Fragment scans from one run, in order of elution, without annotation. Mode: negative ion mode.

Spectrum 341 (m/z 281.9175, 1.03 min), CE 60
61.9869 = 100
92.3429 = 8
193.5195 = 4
171.5945 = 4
83.5811 = 3
51.4479 = 3

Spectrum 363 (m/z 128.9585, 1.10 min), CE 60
61.9869 = 100
92.3423 = 3
78.2656 = 2
93.5407 = 2
66.8643 = 2
83.5093 = 2

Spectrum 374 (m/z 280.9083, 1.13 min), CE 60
61.9869 = 100
270.2997 = 13
245.0314 = 11
84.1206 = 10

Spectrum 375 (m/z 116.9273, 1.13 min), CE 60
99.9244 = 100
116.9273 = 16
100.9246 = 6
92.3446 = 1
79.1322 = 1

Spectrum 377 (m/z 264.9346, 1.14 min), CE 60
61.9868 = 100
92.3443 = 81
102.9347 = 53
75.2280 = 52
93.4855 = 52
129.6645 = 48
124.7910 = 48
50.4505 = 45
53.1852 = 40

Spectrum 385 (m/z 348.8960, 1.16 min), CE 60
61.9869 = 100
92.3402 = 73

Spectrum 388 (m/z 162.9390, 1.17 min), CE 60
61.9869 = 100
83.6729 = 3
71.2151 = 3
124.1280 = 2

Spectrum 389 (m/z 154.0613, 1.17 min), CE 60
80.0366 = 100
76.8783 = 72
93.0445 = 64
51.9484 = 54

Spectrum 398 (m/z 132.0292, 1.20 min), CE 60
88.0390 = 100
71.0123 = 32
73.8890 = 12
62.9155 = 11

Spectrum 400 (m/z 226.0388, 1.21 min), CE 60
80.9638 = 100
79.9559 = 18
122.9846 = 3
143.9015 = 2
69.9955 = 2

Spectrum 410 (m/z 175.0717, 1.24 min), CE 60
131.0812 = 100
143.1416 = 76
99.9245 = 75
117.0256 = 61
73.9101 = 49

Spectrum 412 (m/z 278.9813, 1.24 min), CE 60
104.8574 = 100
78.9576 = 90
74.0660 = 86
182.0873 = 80

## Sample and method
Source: Rattus norvegicus
Mass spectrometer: Thermo Q Exactive Orbitrap
Treatment: normal saline (CCl4 model control)
Health: CCl4-induced liver fibrosis
Material: feces
Time: 2 weeks
Sample: concentration: 0.90%
Dataset: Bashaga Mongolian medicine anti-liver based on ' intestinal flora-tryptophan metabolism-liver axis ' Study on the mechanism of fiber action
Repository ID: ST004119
